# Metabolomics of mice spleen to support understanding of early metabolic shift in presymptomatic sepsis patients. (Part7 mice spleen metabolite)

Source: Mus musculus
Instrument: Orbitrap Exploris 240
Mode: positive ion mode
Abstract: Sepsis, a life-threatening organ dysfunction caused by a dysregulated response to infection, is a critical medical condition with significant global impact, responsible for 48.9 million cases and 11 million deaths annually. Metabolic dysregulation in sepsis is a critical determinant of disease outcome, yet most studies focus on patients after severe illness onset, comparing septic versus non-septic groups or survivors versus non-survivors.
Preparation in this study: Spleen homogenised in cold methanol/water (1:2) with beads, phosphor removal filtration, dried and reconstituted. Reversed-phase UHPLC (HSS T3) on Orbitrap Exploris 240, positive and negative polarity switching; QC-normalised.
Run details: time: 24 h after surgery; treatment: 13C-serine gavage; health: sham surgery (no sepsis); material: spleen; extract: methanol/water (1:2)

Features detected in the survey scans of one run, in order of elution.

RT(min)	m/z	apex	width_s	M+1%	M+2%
6.77	582.786	4.7e5	5	54	-
6.77	362.208	4.4e5	7	-	-
6.77	187.096	4.3e5	3	-	-
6.77	315.105	4.1e5	5	-	-
6.77	331.650	3.7e5	3	-	-
6.77	233.102	3.6e5	5	-	-
6.77	146.063	3.3e5	3	-	-
6.78	564.359	2.5e6	3	26	-
6.78	413.276	2.4e6	3	24	-
6.78	435.258	1.8e6	3	23	-
6.78	355.138	1.1e6	3	-	-
6.78	528.790	1.1e6	3	59	-
6.78	333.156	1.1e6	3	-	-
6.78	605.406	7.7e5	3	85	-
6.78	444.277	5.4e5	3	-	-
6.78	360.192	3.6e5	3	-	-
6.78	574.349	3.2e5	2	77	-
6.78	187.108	3.1e5	3	-	-
6.78	346.234	2.9e5	3	-	-
6.78	622.365	2.9e5	2	34	-
6.78	699.404	2.8e5	3	50	-
6.79	401.276	1.1e6	3	-	-
6.79	347.171	7.6e5	3	-	-
6.79	796.990	6.7e5	3	95	-
6.79	572.814	5.6e5	3	60	-
6.79	385.245	3.9e5	4	-	-
6.79	527.753	3.9e5	3	70	-
6.79	423.258	3.7e5	3	-	-
6.79	215.125	3.2e5	6	-	-
6.79	707.420	3.2e5	3	-	-
6.80	299.137	1.1e6	3	-	-
6.80	483.964	8.5e5	3	69	-
6.80	387.297	3.2e5	4	-	-
6.80	725.442	3.1e5	3	73	-
6.80	260.186	2.9e5	3	-	-
6.81	330.239	1.6e6	3	19	-
6.81	496.313	7.7e5	3	-	-
6.81	295.129	7.2e5	3	-	-
6.81	683.910	5.5e5	3	106	-
6.81	352.221	3.3e5	3	-	-
6.81	660.602	3.0e5	3	-	-
6.82	608.385	1.7e6	3	31	-
6.82	433.245	1.4e6	3	24	-
6.82	249.127	1.4e6	4	10	-
6.82	573.283	1.0e6	3	57	-
6.82	267.168	8.5e5	3	-	-
6.82	455.227	6.9e5	3	23	-
6.82	372.189	6.1e5	3	-	-
6.82	350.207	5.9e5	3	-	-
6.82	415.303	4.1e5	4	-	-
6.82	304.696	3.6e5	3	-	-
6.82	342.212	3.3e5	2	-	-
6.82	333.699	3.3e5	3	-	-
6.82	612.106	2.9e5	2	-	-
6.82	730.763	2.9e5	3	-	-
6.84	604.009	2.1e6	3	107	-
6.84	210.110	1.7e6	3	-	-
6.84	465.213	9.2e5	3	29	-
6.84	188.128	8.0e5	3	-	-
6.84	316.223	7.9e5	3	-	-
6.84	152.107	3.0e5	4	-	-
6.84	441.211	3.0e5	3	-	-
6.84	332.218	2.8e5	3	-	-
6.85	301.152	2.5e6	3	18	-
6.85	756.148	1.1e6	3	47	-
6.85	290.150	9.3e5	3	-	-
6.85	318.181	8.8e5	5	18	-
6.85	557.333	7.5e5	3	-	-
6.85	755.898	5.9e5	3	139	-
6.85	95.085	4.0e5	7	-	-
6.85	153.091	3.4e5	5	-	-
6.85	702.454	3.1e5	3	43	-
6.85	232.154	2.9e5	3	-	-
6.85	284.206	2.9e5	4	-	-
6.85	120.081	2.7e5	5	-	-
6.86	602.259	1.2e6	3	36	-
6.86	500.356	9.0e5	3	27	-
6.86	302.207	6.0e5	3	-	-
6.86	692.862	4.8e5	2	-	-
6.86	359.229	4.5e5	6	-	-
6.86	744.227	4.3e5	3	-	-
6.86	351.731	4.1e5	3	-	-
6.86	744.026	3.5e5	3	-	-
6.86	744.427	3.3e5	3	-	-
6.86	553.275	2.8e5	3	-	-
6.87	172.133	2.3e6	5	9	-
6.87	444.318	1.5e6	3	24	-
6.87	342.239	1.5e6	4	16	-
6.87	226.141	1.3e6	4	13	-
6.87	155.107	1.2e6	4	10	-
6.87	652.412	9.1e5	3	33	-
6.87	194.115	8.4e5	4	-	-
6.87	472.325	6.8e5	3	-	-
6.87	173.117	6.1e5	4	-	-
6.87	326.709	4.9e5	3	-	-
6.87	109.101	4.1e5	9	-	-
6.87	498.250	3.7e5	3	-	-
6.87	320.160	3.1e5	3	-	-
6.87	355.712	2.9e5	3	-	-
6.87	450.214	2.9e5	3	-	-
